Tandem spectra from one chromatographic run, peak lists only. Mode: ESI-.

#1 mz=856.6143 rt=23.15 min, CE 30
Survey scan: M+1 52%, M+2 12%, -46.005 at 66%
{m/z 351.327 (999), m/z 152.997 (877), m/z 78.959 (534), m/z 281.249 (393), m/z 365.343 (258), m/z 487.320 (106), m/z 267.233 (101), m/z 450.539 (69), m/z 738.279 (62), m/z 379.358 (62)}

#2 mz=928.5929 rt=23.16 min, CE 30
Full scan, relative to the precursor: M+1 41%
{m/z 112.987 (999), m/z 498.990 (47), m/z 873.301 (40), m/z 612.121 (40), m/z 81.083 (37), m/z 180.973 (33), m/z 104.895 (32), m/z 368.895 (31), m/z 84.045 (31)}

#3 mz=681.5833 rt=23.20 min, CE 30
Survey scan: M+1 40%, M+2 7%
{m/z 61.988 (999)}

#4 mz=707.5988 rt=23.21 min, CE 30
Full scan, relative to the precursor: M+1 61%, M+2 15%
{m/z 61.988 (999)}

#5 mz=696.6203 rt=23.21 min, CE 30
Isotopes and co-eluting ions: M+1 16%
{m/z 406.369 (999), m/z 228.010 (576), m/z 364.359 (565), m/z 273.003 (535), m/z 539.045 (516), m/z 122.146 (484), m/z 539.380 (480), m/z 618.635 (442), m/z 146.903 (394), m/z 101.119 (384)}

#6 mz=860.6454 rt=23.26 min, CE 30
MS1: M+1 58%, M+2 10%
{m/z 255.233 (999), m/z 112.987 (697), m/z 227.202 (446), m/z 337.312 (337), m/z 365.344 (188), m/z 168.044 (66), m/z 71.098 (27), m/z 224.070 (22), m/z 281.247 (22), m/z 831.243 (22)}

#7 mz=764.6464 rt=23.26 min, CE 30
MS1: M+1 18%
{m/z 145.052 (999), m/z 119.036 (947), m/z 87.009 (727), m/z 255.233 (663), m/z 144.993 (256), m/z 127.041 (253), m/z 659.867 (144), m/z 657.237 (135), m/z 728.740 (134), m/z 639.742 (126)}

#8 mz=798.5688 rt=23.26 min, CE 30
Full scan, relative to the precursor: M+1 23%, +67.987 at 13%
{m/z 309.280 (999), m/z 281.249 (133), m/z 255.233 (111), m/z 367.135 (38), m/z 438.301 (37), m/z 136.822 (34), m/z 536.148 (33), m/z 669.658 (31), m/z 195.906 (29), m/z 557.297 (29)}

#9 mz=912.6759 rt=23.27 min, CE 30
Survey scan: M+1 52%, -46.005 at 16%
{m/z 281.249 (999), m/z 363.327 (489), m/z 253.218 (196), m/z 112.987 (171), m/z 391.358 (56), m/z 665.228 (37), m/z 168.044 (35), m/z 455.343 (34), m/z 122.912 (31), m/z 215.778 (31)}

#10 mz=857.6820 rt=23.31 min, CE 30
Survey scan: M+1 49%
{m/z 168.044 (999), m/z 797.659 (978), m/z 78.959 (425), m/z 152.997 (221), m/z 352.330 (195), m/z 351.327 (94), m/z 281.248 (58), m/z 692.481 (49), m/z 189.867 (46), m/z 86.991 (46)}

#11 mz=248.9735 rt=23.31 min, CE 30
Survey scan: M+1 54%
{m/z 248.973 (999), m/z 112.987 (125), m/z 103.921 (18), m/z 228.990 (12)}

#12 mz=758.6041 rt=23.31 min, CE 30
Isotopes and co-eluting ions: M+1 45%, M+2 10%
{m/z 112.987 (999), m/z 295.264 (507), m/z 68.996 (461), m/z 281.248 (323), m/z 283.264 (142), m/z 297.281 (57), m/z 267.233 (31), m/z 602.289 (31), m/z 282.252 (30), m/z 540.086 (25)}

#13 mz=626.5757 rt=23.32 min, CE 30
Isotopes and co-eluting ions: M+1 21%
{m/z 69.038 (999), m/z 61.988 (310), m/z 580.569 (280), m/z 576.517 (147), m/z 251.022 (142), m/z 405.335 (141), m/z 60.029 (140), m/z 404.360 (126), m/z 188.864 (123), m/z 120.969 (117)}

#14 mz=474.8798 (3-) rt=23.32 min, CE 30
{m/z 1005.168 (999), m/z 99.046 (942), m/z 316.506 (908), m/z 994.079 (881), m/z 366.101 (842), m/z 577.874 (785), m/z 164.743 (774), m/z 261.351 (771), m/z 643.233 (761), m/z 127.638 (718)}

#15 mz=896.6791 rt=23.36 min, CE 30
{m/z 387.327 (999), m/z 255.233 (636), m/z 305.249 (486), m/z 277.218 (142), m/z 535.555 (125), m/z 361.309 (109), m/z 213.815 (107), m/z 442.267 (95), m/z 96.091 (95), m/z 421.959 (91)}

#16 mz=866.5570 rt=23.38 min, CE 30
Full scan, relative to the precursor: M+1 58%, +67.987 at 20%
{m/z 281.249 (999), m/z 309.280 (987), m/z 112.987 (136), m/z 730.577 (119), m/z 466.330 (100), m/z 71.014 (70), m/z 313.170 (65), m/z 699.687 (62), m/z 247.963 (58), m/z 278.071 (55)}

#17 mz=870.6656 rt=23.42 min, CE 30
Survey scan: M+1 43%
{m/z 361.312 (999), m/z 333.280 (242), m/z 466.330 (73), m/z 757.949 (54), m/z 295.264 (54), m/z 840.870 (51), m/z 787.950 (41), m/z 228.105 (40), m/z 797.068 (39), m/z 587.797 (36)}

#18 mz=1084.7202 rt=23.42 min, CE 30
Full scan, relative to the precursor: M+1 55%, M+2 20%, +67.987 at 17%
{m/z 112.987 (999), m/z 101.025 (101), m/z 113.026 (72), m/z 89.025 (71), m/z 646.619 (58), m/z 243.049 (50), m/z 179.057 (39), m/z 119.036 (37), m/z 161.046 (34), m/z 812.643 (30)}

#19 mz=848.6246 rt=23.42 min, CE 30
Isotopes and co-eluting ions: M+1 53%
{m/z 303.233 (999), m/z 365.343 (545), m/z 140.013 (107), m/z 259.243 (87), m/z 69.904 (53), m/z 196.038 (30), m/z 78.959 (28), m/z 304.236 (24), m/z 361.312 (22), m/z 366.346 (22)}

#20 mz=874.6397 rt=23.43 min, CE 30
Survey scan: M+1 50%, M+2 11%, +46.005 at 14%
{m/z 329.249 (999), m/z 365.343 (640), m/z 285.259 (115), m/z 140.013 (98), m/z 562.391 (46), m/z 303.233 (40), m/z 196.039 (38), m/z 330.252 (36), m/z 394.038 (34), m/z 543.316 (33)}

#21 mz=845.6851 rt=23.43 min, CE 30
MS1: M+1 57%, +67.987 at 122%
{m/z 168.044 (999), m/z 785.660 (830), m/z 78.959 (366), m/z 279.233 (270), m/z 750.544 (78), m/z 353.303 (71), m/z 280.237 (65), m/z 832.433 (62), m/z 225.125 (61), m/z 160.171 (61)}

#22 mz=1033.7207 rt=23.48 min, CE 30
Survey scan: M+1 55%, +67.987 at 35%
{m/z 737.877 (999), m/z 407.729 (947), m/z 815.846 (947), m/z 329.290 (925), m/z 178.951 (919), m/z 415.224 (881), m/z 167.937 (862), m/z 323.657 (844), m/z 407.664 (843), m/z 388.355 (780)}

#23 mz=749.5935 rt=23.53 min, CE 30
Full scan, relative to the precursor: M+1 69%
{m/z 749.594 (999), m/z 634.305 (539), m/z 469.669 (515), m/z 224.959 (502), m/z 629.729 (502), m/z 196.920 (483), m/z 294.813 (483), m/z 171.816 (471), m/z 308.076 (455), m/z 63.052 (412)}

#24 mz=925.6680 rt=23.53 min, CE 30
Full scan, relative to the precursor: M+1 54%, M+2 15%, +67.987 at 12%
{m/z 112.987 (999), m/z 797.660 (93), m/z 168.044 (34)}

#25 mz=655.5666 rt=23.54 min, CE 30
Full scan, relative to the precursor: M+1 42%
{m/z 61.988 (999), m/z 579.283 (41), m/z 154.057 (40), m/z 241.869 (39), m/z 358.066 (38), m/z 125.167 (38), m/z 297.910 (37), m/z 90.052 (36), m/z 93.089 (35)}

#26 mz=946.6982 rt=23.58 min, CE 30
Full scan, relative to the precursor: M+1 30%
{m/z 327.233 (999), m/z 576.440 (591), m/z 283.243 (519), m/z 558.429 (109), m/z 443.333 (82), m/z 601.854 (80), m/z 327.709 (80), m/z 485.712 (79), m/z 401.214 (79), m/z 531.261 (75)}

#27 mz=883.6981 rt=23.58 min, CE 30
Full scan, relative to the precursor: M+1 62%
{m/z 823.674 (999), m/z 168.044 (909), m/z 78.959 (301), m/z 824.675 (54), m/z 106.105 (34), m/z 569.384 (31), m/z 460.879 (30), m/z 519.562 (30), m/z 495.228 (29), m/z 557.646 (29)}

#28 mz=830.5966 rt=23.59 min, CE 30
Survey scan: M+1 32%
{m/z 152.997 (999), m/z 281.249 (957), m/z 325.312 (940), m/z 339.327 (668), m/z 78.959 (664), m/z 267.233 (478), m/z 253.218 (200), m/z 353.343 (158), m/z 440.463 (135), m/z 470.298 (133)}

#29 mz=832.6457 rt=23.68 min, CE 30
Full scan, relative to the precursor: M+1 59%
{m/z 323.296 (999), m/z 255.233 (198), m/z 281.249 (139), m/z 309.280 (58), m/z 168.044 (56), m/z 772.643 (44), m/z 774.541 (41), m/z 78.959 (40), m/z 528.813 (37), m/z 355.894 (33)}

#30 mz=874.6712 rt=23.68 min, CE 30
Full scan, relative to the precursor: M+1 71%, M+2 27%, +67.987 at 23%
{m/z 61.988 (999), m/z 391.359 (147), m/z 303.233 (136), m/z 70.029 (83), m/z 168.044 (61), m/z 797.659 (32), m/z 78.959 (32), m/z 140.013 (21)}

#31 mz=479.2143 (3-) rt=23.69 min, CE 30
{m/z 898.657 (999), m/z 119.803 (967), m/z 335.012 (942), m/z 1102.676 (932), m/z 520.706 (902), m/z 751.723 (853), m/z 114.264 (841), m/z 107.183 (839), m/z 289.095 (829), m/z 242.208 (815)}

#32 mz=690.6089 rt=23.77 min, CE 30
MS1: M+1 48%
{m/z 388.358 (999), m/z 159.916 (833), m/z 432.839 (690), m/z 303.355 (651), m/z 94.965 (600)}

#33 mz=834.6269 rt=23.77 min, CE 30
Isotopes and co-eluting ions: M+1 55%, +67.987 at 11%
{m/z 255.233 (999), m/z 311.296 (299), m/z 168.044 (55), m/z 359.296 (51), m/z 256.236 (47)}

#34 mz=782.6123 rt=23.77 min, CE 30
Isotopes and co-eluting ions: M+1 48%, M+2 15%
{m/z 361.312 (999), m/z 333.280 (536), m/z 438.299 (101), m/z 466.330 (49), m/z 420.288 (25), m/z 334.283 (22)}

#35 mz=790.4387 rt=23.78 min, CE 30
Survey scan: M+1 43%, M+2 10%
{m/z 424.065 (999), m/z 234.141 (859), m/z 281.249 (847), m/z 512.189 (831), m/z 162.142 (827), m/z 456.252 (799), m/z 756.468 (797), m/z 377.752 (783), m/z 162.127 (770), m/z 207.849 (720)}

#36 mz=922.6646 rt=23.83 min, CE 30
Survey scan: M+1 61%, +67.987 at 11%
{m/z 112.987 (999), m/z 68.996 (84)}

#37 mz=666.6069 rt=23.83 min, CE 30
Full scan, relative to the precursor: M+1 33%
{m/z 620.602 (999), m/z 390.375 (882), m/z 354.014 (793), m/z 267.025 (783), m/z 514.030 (770), m/z 643.812 (737), m/z 146.965 (699), m/z 212.924 (687), m/z 123.866 (671), m/z 110.001 (643)}

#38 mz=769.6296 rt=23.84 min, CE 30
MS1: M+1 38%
{m/z 140.013 (999), m/z 769.626 (344), m/z 78.959 (257), m/z 69.062 (241), m/z 323.295 (35), m/z 527.151 (34), m/z 144.960 (31), m/z 393.994 (29), m/z 399.001 (29), m/z 74.916 (29)}

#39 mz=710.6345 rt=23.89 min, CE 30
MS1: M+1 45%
{m/z 408.385 (999), m/z 420.385 (870), m/z 267.232 (623), m/z 365.342 (463), m/z 664.625 (361), m/z 255.233 (149), m/z 364.358 (141), m/z 406.369 (140), m/z 71.059 (132), m/z 61.988 (127)}

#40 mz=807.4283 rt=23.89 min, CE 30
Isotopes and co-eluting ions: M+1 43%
{m/z 61.988 (999), m/z 359.297 (416), m/z 360.299 (145), m/z 565.070 (37), m/z 354.137 (31), m/z 124.930 (29), m/z 240.920 (28), m/z 65.003 (28), m/z 64.052 (25)}

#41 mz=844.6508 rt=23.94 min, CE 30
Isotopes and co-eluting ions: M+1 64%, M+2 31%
{m/z 810.633 (999), m/z 476.043 (948), m/z 130.070 (938), m/z 776.802 (927), m/z 69.052 (903), m/z 584.025 (881), m/z 202.984 (871), m/z 91.940 (867), m/z 634.205 (864)}

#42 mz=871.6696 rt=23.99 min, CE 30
{m/z 61.988 (999), m/z 152.997 (637), m/z 366.346 (597), m/z 365.343 (533), m/z 281.249 (326), m/z 78.959 (320), m/z 282.252 (157), m/z 502.340 (89), m/z 501.335 (72), m/z 520.348 (56)}

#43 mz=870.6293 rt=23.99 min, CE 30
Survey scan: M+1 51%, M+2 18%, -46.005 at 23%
{m/z 365.343 (999), m/z 152.997 (579), m/z 281.249 (384), m/z 78.959 (307), m/z 501.336 (160), m/z 519.345 (91), m/z 393.374 (67), m/z 61.988 (55), m/z 366.346 (46), m/z 96.971 (42)}

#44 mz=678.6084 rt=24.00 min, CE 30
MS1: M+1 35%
{m/z 390.374 (999), m/z 632.601 (625), m/z 602.593 (502), m/z 670.291 (482), m/z 318.984 (463), m/z 199.158 (454), m/z 410.342 (448), m/z 174.105 (447), m/z 153.957 (436), m/z 430.730 (415)}

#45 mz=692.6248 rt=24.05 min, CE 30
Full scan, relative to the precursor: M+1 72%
{m/z 646.616 (999), m/z 55.931 (723), m/z 545.134 (719), m/z 684.949 (688), m/z 448.805 (683), m/z 175.033 (677), m/z 481.916 (675), m/z 206.230 (673), m/z 535.046 (647), m/z 74.905 (637)}

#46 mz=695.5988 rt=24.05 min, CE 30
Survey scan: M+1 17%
{m/z 61.988 (999), m/z 228.025 (34), m/z 99.103 (27), m/z 160.045 (27), m/z 364.157 (26), m/z 545.213 (26), m/z 442.123 (26), m/z 570.850 (25), m/z 631.662 (25), m/z 349.764 (24)}

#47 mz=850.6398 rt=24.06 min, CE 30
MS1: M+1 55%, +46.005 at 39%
{m/z 281.249 (999), m/z 279.233 (785), m/z 389.343 (310), m/z 391.359 (169), m/z 333.281 (160), m/z 140.013 (112), m/z 61.988 (78), m/z 816.223 (71), m/z 635.289 (63), m/z 466.096 (60)}

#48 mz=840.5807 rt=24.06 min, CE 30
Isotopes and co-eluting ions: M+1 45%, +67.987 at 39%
{m/z 281.249 (999), m/z 311.295 (223), m/z 253.217 (218), m/z 228.081 (67), m/z 532.637 (49), m/z 283.264 (45), m/z 674.335 (45), m/z 585.849 (45), m/z 544.678 (45), m/z 243.896 (44)}

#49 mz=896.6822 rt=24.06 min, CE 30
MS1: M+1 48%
{m/z 391.359 (999), m/z 331.265 (923), m/z 152.997 (555), m/z 281.249 (406), m/z 78.959 (314), m/z 522.393 (213), m/z 392.362 (88), m/z 332.268 (84), m/z 228.083 (72), m/z 527.351 (62)}

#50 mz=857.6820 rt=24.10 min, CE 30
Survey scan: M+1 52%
{m/z 168.044 (999), m/z 797.659 (952), m/z 78.959 (314), m/z 798.662 (115), m/z 122.986 (29)}

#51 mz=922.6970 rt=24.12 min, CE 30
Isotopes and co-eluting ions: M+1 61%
{m/z 303.233 (999), m/z 576.441 (165), m/z 112.987 (84), m/z 259.243 (81), m/z 558.429 (54), m/z 304.237 (53), m/z 357.281 (23)}

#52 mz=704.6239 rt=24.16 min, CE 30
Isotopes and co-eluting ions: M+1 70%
{m/z 112.987 (999), m/z 404.390 (410), m/z 68.996 (383), m/z 620.840 (314), m/z 499.996 (305), m/z 70.036 (295), m/z 489.920 (289), m/z 616.749 (271), m/z 158.196 (265), m/z 300.160 (246)}

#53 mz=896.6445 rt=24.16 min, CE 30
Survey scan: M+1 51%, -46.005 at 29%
{m/z 391.359 (999), m/z 152.997 (625), m/z 281.249 (436), m/z 78.959 (379), m/z 331.265 (168), m/z 527.349 (91), m/z 96.971 (55), m/z 711.029 (49), m/z 891.564 (48), m/z 392.363 (45)}

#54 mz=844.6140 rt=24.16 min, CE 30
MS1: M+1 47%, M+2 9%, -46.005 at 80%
{m/z 365.343 (999), m/z 152.997 (797), m/z 255.233 (566), m/z 78.959 (538), m/z 69.903 (362), m/z 337.312 (348), m/z 501.335 (124), m/z 281.249 (112), m/z 339.327 (101), m/z 401.745 (72)}

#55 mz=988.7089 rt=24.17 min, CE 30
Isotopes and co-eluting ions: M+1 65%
{m/z 393.374 (999), m/z 327.233 (579), m/z 283.243 (343), m/z 112.987 (86), m/z 224.070 (75), m/z 168.044 (70), m/z 726.765 (68), m/z 229.197 (67), m/z 511.716 (65), m/z 238.193 (63)}

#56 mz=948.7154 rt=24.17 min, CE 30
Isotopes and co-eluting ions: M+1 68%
{m/z 329.249 (999), m/z 69.036 (164), m/z 69.038 (156), m/z 576.440 (153), m/z 285.258 (107), m/z 330.252 (53), m/z 607.410 (39), m/z 112.987 (38), m/z 558.430 (36), m/z 318.943 (35)}

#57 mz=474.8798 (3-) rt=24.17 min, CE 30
{m/z 961.757 (999), m/z 1267.098 (933), m/z 932.973 (892), m/z 693.629 (887), m/z 1240.770 (884), m/z 746.218 (870), m/z 618.590 (858), m/z 157.416 (848), m/z 398.842 (829), m/z 778.405 (813)}

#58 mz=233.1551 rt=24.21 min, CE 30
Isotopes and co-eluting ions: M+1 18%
{m/z 233.155 (999), m/z 83.051 (17)}

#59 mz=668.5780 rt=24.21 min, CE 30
{m/z 61.988 (999), m/z 544.998 (989), m/z 436.370 (889), m/z 575.763 (879), m/z 208.971 (871), m/z 428.425 (826)}

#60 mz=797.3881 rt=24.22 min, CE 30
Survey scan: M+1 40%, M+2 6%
{m/z 61.988 (999), m/z 168.044 (24)}

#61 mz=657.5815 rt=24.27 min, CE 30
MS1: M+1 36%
{m/z 61.988 (999), m/z 430.716 (97), m/z 657.591 (90), m/z 257.250 (85), m/z 537.171 (83), m/z 365.723 (82), m/z 420.941 (82), m/z 121.846 (79), m/z 184.824 (75)}

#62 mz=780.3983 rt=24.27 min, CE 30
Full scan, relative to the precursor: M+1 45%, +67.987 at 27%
{m/z 386.836 (999), m/z 420.402 (978), m/z 268.253 (906), m/z 428.061 (865), m/z 207.241 (863), m/z 605.280 (850), m/z 260.025 (742)}

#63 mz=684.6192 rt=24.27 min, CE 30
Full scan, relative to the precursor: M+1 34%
{m/z 382.370 (999), m/z 394.370 (944), m/z 61.988 (743), m/z 267.233 (457), m/z 638.611 (372), m/z 339.326 (245), m/z 121.996 (221), m/z 500.130 (218), m/z 164.976 (209), m/z 498.029 (202)}

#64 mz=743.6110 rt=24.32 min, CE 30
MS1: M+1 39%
{m/z 140.013 (999), m/z 743.609 (407), m/z 78.959 (240), m/z 295.264 (60), m/z 281.249 (37)}

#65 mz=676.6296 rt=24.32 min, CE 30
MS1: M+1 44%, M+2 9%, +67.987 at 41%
{m/z 581.553 (999), m/z 209.797 (755), m/z 357.249 (704), m/z 92.056 (662), m/z 155.978 (638), m/z 73.955 (614), m/z 75.027 (604)}

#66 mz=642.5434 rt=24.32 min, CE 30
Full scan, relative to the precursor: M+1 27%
{m/z 85.934 (999), m/z 585.445 (977), m/z 454.120 (919), m/z 341.943 (916), m/z 328.350 (891), m/z 273.855 (870), m/z 111.114 (866), m/z 120.032 (828), m/z 90.973 (780), m/z 83.060 (779)}

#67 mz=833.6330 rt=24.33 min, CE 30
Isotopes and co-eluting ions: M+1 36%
{m/z 303.233 (999), m/z 304.237 (684), m/z 168.044 (341), m/z 773.652 (196), m/z 259.242 (164), m/z 78.959 (142), m/z 281.248 (107), m/z 227.877 (104), m/z 465.079 (94), m/z 802.098 (82)}

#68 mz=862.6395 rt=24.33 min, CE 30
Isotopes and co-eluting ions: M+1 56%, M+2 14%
{m/z 303.233 (999), m/z 379.359 (577), m/z 168.044 (448), m/z 802.684 (249), m/z 78.959 (187), m/z 801.682 (181), m/z 140.013 (71), m/z 227.871 (60), m/z 274.797 (56), m/z 227.881 (53)}

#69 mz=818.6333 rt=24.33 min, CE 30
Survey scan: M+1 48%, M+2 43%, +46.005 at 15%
{m/z 367.358 (999), m/z 281.248 (815), m/z 227.878 (610), m/z 264.320 (529), m/z 515.350 (517), m/z 549.525 (489), m/z 486.854 (484), m/z 197.951 (482), m/z 544.588 (460), m/z 414.471 (450)}

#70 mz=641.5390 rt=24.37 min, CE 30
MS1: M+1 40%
{m/z 62.039 (999), m/z 594.316 (955), m/z 384.376 (839), m/z 154.020 (756), m/z 398.311 (727), m/z 57.070 (706)}

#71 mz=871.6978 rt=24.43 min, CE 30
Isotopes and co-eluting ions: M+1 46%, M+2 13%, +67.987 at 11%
{m/z 168.044 (999), m/z 811.674 (902), m/z 78.959 (327), m/z 812.677 (121), m/z 281.249 (81), m/z 253.217 (46), m/z 122.986 (27), m/z 255.233 (26)}

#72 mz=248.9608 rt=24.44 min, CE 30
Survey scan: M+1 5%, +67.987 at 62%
{m/z 112.987 (999), m/z 103.921 (33)}

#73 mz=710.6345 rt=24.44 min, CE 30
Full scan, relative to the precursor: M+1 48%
{m/z 560.233 (999), m/z 531.629 (911), m/z 197.192 (885), m/z 634.614 (882), m/z 665.465 (876), m/z 61.988 (819), m/z 476.951 (768), m/z 162.165 (734)}

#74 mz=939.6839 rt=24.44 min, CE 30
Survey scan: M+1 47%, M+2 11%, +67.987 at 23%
{m/z 112.987 (999), m/z 811.679 (43), m/z 438.813 (29), m/z 927.188 (29), m/z 343.297 (24), m/z 373.913 (24), m/z 209.191 (23)}

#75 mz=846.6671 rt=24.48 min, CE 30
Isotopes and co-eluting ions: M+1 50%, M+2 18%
{m/z 255.233 (999), m/z 337.312 (420), m/z 152.997 (74), m/z 227.202 (56), m/z 340.331 (56), m/z 548.409 (54), m/z 339.327 (54), m/z 281.248 (54), m/z 78.959 (51), m/z 282.252 (50)}

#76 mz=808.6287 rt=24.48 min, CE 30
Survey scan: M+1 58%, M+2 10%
{m/z 331.265 (999), m/z 494.363 (58), m/z 283.949 (52), m/z 302.822 (47), m/z 76.977 (43), m/z 797.219 (43), m/z 648.002 (39), m/z 146.161 (39), m/z 70.877 (39), m/z 277.168 (39)}

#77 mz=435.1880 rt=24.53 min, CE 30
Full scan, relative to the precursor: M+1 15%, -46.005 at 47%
{m/z 87.009 (999), m/z 57.034 (733), m/z 334.077 (514), m/z 245.722 (504), m/z 277.783 (497), m/z 52.060 (400)}

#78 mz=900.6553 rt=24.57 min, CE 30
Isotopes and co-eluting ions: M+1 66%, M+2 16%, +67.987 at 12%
{m/z 393.374 (999), m/z 327.233 (469), m/z 283.243 (334), m/z 279.233 (158), m/z 280.237 (108), m/z 196.039 (105), m/z 394.377 (95), m/z 229.196 (61), m/z 448.416 (60), m/z 71.014 (52)}

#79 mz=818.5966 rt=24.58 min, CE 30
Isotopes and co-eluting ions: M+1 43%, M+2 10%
{m/z 255.233 (999), m/z 339.327 (514), m/z 152.997 (404), m/z 78.959 (135), m/z 475.322 (51), m/z 195.027 (38), m/z 281.250 (38), m/z 67.977 (37), m/z 135.170 (36), m/z 325.115 (36)}

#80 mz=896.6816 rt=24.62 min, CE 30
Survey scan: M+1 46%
{m/z 303.233 (999), m/z 550.423 (171), m/z 259.243 (60), m/z 532.413 (46), m/z 780.156 (42), m/z 482.990 (39), m/z 606.999 (38), m/z 604.335 (35), m/z 210.943 (35), m/z 304.236 (34)}

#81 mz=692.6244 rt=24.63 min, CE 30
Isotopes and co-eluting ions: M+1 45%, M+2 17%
{m/z 390.375 (999), m/z 646.616 (719), m/z 247.282 (511), m/z 77.927 (463), m/z 116.963 (452)}

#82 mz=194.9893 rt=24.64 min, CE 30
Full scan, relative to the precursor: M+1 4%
{m/z 130.994 (999), m/z 92.930 (21)}

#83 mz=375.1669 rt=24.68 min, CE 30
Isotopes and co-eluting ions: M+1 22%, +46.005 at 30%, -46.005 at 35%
{m/z 97.030 (999), m/z 87.010 (986), m/z 143.072 (891), m/z 112.986 (723), m/z 337.942 (628), m/z 102.958 (609), m/z 292.296 (584), m/z 57.035 (577), m/z 279.292 (555), m/z 192.123 (543)}

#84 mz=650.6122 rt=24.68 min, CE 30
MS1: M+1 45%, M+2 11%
{m/z 227.791 (999), m/z 404.020 (995), m/z 541.471 (888), m/z 449.027 (873), m/z 151.094 (868), m/z 180.980 (867), m/z 60.048 (850), m/z 211.154 (834)}

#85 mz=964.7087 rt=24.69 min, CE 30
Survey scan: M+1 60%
{m/z 303.233 (999), m/z 393.374 (561), m/z 304.236 (64), m/z 259.243 (60), m/z 224.070 (50), m/z 168.044 (50), m/z 618.452 (49), m/z 394.378 (28), m/z 205.197 (27), m/z 112.987 (21)}

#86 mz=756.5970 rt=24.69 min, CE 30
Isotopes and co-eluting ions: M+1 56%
{m/z 337.312 (999), m/z 309.280 (392), m/z 255.233 (304), m/z 436.285 (39), m/z 392.439 (35), m/z 281.250 (31), m/z 423.873 (31), m/z 374.803 (30), m/z 524.895 (30), m/z 371.324 (30)}

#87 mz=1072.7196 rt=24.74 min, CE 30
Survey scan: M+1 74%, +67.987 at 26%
{m/z 112.987 (999), m/z 89.025 (87), m/z 113.026 (50), m/z 243.049 (42), m/z 534.489 (26), m/z 179.057 (25), m/z 101.025 (24), m/z 333.698 (23), m/z 227.142 (22), m/z 124.009 (21)}

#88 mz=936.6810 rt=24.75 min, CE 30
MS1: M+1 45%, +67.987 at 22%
{m/z 112.987 (999), m/z 713.494 (39), m/z 620.780 (39), m/z 494.809 (38), m/z 896.313 (37), m/z 65.949 (36), m/z 113.918 (34), m/z 584.325 (34), m/z 397.922 (33), m/z 78.937 (33)}

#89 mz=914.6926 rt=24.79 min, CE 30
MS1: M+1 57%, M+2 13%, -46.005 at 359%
{m/z 281.249 (999), m/z 365.343 (476), m/z 255.233 (265), m/z 253.217 (258), m/z 112.987 (254), m/z 391.359 (142), m/z 393.375 (67), m/z 168.044 (62), m/z 309.280 (50), m/z 337.311 (49)}

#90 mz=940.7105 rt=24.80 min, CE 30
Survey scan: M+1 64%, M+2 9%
{m/z 281.249 (999), m/z 391.359 (417), m/z 112.987 (86), m/z 168.044 (60), m/z 282.253 (25), m/z 419.392 (24)}

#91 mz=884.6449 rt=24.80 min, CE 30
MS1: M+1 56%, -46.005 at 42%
{m/z 379.359 (999), m/z 152.997 (611), m/z 281.249 (393), m/z 78.959 (380), m/z 61.988 (319), m/z 533.360 (133), m/z 515.351 (66), m/z 340.080 (56), m/z 635.220 (53), m/z 393.375 (51)}

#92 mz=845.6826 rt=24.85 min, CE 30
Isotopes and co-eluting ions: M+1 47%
{m/z 168.044 (999), m/z 785.659 (963), m/z 78.959 (338), m/z 786.662 (117), m/z 281.249 (79), m/z 337.311 (31), m/z 122.986 (25)}

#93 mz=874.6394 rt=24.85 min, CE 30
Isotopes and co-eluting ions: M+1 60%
{m/z 367.358 (999), m/z 327.233 (475), m/z 283.243 (440), m/z 140.013 (199), m/z 229.196 (105), m/z 78.959 (101), m/z 196.039 (91), m/z 368.363 (48), m/z 839.033 (31), m/z 393.068 (30)}

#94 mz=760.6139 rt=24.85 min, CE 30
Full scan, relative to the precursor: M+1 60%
{m/z 112.987 (999), m/z 68.996 (346), m/z 255.233 (149), m/z 461.712 (35), m/z 590.930 (35), m/z 735.969 (34), m/z 450.540 (34), m/z 578.280 (33), m/z 577.768 (33), m/z 507.939 (31)}

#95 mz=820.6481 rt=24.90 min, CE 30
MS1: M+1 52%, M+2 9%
{m/z 255.233 (999), m/z 173.046 (92), m/z 522.393 (61), m/z 504.383 (29), m/z 256.237 (24)}

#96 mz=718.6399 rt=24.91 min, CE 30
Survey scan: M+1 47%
{m/z 672.633 (999), m/z 429.857 (839), m/z 547.098 (714), m/z 563.640 (698), m/z 116.152 (684), m/z 706.675 (676), m/z 464.954 (663), m/z 457.697 (659), m/z 194.234 (647), m/z 79.050 (642)}

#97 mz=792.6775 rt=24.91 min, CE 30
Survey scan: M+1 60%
{m/z 87.009 (999), m/z 145.052 (881), m/z 127.041 (414), m/z 144.993 (341), m/z 256.093 (35), m/z 123.947 (33), m/z 83.051 (32), m/z 178.121 (32), m/z 732.684 (30), m/z 205.994 (30)}

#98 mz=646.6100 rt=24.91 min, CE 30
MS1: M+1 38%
{m/z 390.375 (999), m/z 237.223 (361), m/z 263.238 (229), m/z 347.332 (218), m/z 364.359 (204), m/z 406.370 (143), m/z 365.343 (130), m/z 616.607 (125), m/z 614.592 (94), m/z 646.617 (93)}

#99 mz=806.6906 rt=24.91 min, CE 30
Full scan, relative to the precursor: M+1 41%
{m/z 97.067 (999), m/z 115.922 (862), m/z 101.025 (558), m/z 69.030 (466), m/z 159.067 (438), m/z 69.032 (309), m/z 158.976 (128), m/z 57.034 (108), m/z 743.546 (75), m/z 150.061 (75)}

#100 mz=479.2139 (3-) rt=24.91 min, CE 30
{m/z 1317.225 (999), m/z 754.621 (921), m/z 629.899 (820), m/z 705.099 (790), m/z 149.854 (758), m/z 125.059 (734), m/z 471.107 (711), m/z 105.850 (709), m/z 114.798 (694), m/z 131.269 (677)}

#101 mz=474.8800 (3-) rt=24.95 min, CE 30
{m/z 1369.689 (999), m/z 113.062 (969), m/z 845.364 (938), m/z 478.346 (920), m/z 778.509 (910), m/z 1396.454 (906), m/z 238.564 (821), m/z 119.471 (794), m/z 140.015 (787), m/z 167.114 (787)}

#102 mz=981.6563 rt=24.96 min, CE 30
{m/z 112.987 (999), m/z 918.978 (55), m/z 229.084 (52), m/z 102.129 (47), m/z 448.469 (46), m/z 564.730 (45)}

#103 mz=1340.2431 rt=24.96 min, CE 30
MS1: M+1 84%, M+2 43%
{m/z 646.617 (999), m/z 390.375 (518), m/z 616.607 (206), m/z 365.343 (166), m/z 263.238 (149), m/z 237.223 (138), m/z 364.360 (134), m/z 614.592 (79), m/z 406.369 (66), m/z 647.622 (49)}

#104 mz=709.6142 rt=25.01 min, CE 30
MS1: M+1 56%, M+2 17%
{m/z 61.988 (999)}

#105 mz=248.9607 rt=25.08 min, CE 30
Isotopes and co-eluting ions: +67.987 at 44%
{m/z 112.987 (999), m/z 103.921 (68), m/z 123.947 (43), m/z 228.989 (31), m/z 204.981 (21)}

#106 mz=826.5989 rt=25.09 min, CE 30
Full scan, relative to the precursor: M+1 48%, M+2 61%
{m/z 281.249 (999), m/z 309.281 (536), m/z 365.342 (378), m/z 337.311 (328), m/z 215.889 (46), m/z 240.055 (43), m/z 309.252 (42), m/z 393.470 (41), m/z 508.232 (38), m/z 474.825 (37)}

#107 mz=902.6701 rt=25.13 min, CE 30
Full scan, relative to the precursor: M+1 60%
{m/z 329.249 (999), m/z 393.374 (619), m/z 196.038 (79), m/z 285.258 (71), m/z 74.023 (45), m/z 590.421 (42), m/z 468.931 (42), m/z 583.052 (41), m/z 516.784 (40), m/z 78.963 (40)}

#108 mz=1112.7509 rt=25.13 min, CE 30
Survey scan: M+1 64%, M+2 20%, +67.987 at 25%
{m/z 112.987 (999), m/z 101.026 (111), m/z 113.026 (96), m/z 243.049 (77), m/z 674.650 (51), m/z 89.025 (51), m/z 119.036 (32), m/z 143.036 (30), m/z 161.046 (27)}

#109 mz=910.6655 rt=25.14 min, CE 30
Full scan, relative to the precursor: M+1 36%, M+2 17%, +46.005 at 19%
{m/z 112.987 (999), m/z 68.996 (38), m/z 281.248 (33), m/z 442.719 (25), m/z 622.803 (24), m/z 451.820 (21), m/z 129.843 (21), m/z 113.859 (21), m/z 547.546 (20)}

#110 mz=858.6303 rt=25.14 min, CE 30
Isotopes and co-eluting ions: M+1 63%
{m/z 152.997 (999), m/z 353.343 (982), m/z 281.248 (764), m/z 61.988 (675), m/z 78.959 (667), m/z 367.358 (662), m/z 69.066 (597), m/z 69.068 (185), m/z 267.233 (171), m/z 507.345 (147)}

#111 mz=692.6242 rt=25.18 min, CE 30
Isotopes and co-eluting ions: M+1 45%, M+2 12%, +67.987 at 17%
{m/z 390.374 (999), m/z 646.617 (346), m/z 69.909 (284), m/z 237.223 (210), m/z 364.360 (202), m/z 69.907 (182), m/z 365.343 (169), m/z 392.388 (125), m/z 616.605 (116), m/z 272.720 (107)}

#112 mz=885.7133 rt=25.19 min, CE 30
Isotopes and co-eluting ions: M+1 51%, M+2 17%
{m/z 825.689 (999), m/z 168.044 (835), m/z 78.959 (272), m/z 826.693 (110), m/z 281.249 (25)}

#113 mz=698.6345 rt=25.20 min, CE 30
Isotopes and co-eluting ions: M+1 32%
{m/z 366.374 (999), m/z 408.385 (993), m/z 140.993 (819), m/z 71.014 (805), m/z 267.234 (792), m/z 248.217 (789), m/z 190.004 (755), m/z 499.142 (726), m/z 65.933 (691), m/z 196.812 (691)}

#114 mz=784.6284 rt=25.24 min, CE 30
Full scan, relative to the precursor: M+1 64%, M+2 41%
{m/z 335.296 (999), m/z 466.332 (80), m/z 118.993 (60), m/z 690.189 (48), m/z 89.969 (43), m/z 189.069 (40), m/z 59.081 (40), m/z 618.025 (39), m/z 82.882 (36)}

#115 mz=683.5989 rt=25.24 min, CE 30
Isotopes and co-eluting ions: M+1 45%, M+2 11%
{m/z 61.988 (999)}

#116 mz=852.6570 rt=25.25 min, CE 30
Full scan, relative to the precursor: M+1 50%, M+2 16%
{m/z 281.249 (999), m/z 391.359 (324), m/z 282.252 (33), m/z 231.088 (22)}

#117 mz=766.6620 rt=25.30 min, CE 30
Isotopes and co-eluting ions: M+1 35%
{m/z 87.009 (999), m/z 145.052 (844), m/z 127.041 (361), m/z 144.993 (349), m/z 119.036 (165), m/z 83.051 (47), m/z 348.970 (42), m/z 105.869 (35), m/z 63.989 (35), m/z 603.676 (35)}

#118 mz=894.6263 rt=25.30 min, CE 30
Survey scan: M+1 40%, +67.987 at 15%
{m/z 281.249 (999), m/z 365.343 (346), m/z 253.217 (164), m/z 393.374 (65), m/z 140.013 (48), m/z 196.038 (26), m/z 282.252 (20)}

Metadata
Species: Homo sapiens
Acquired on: Thermo Q Exactive Orbitrap
Preparation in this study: Cells scraped, lipids extracted with methanol/MTBE/water, upper phase dried; reversed-phase C18 LC on Thermo Q Exactive Orbitrap with positive/negative polarity switching.
Run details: strain: MiaPaCa-2; material: pancreatic cancer cells; extract: methanol/MTBE/water lipid extraction (upper MTBE phase); chromatography: Reversed phase; Cadenza CD-C18 HPLC column (3.0 μm) 2.0 mm i.d. x 150 mm length (Imtakt, CD025)
Study: The effects of cystine limitation stress adaptation (CLSA) to lipidomics changes in pancreatic cancer cells
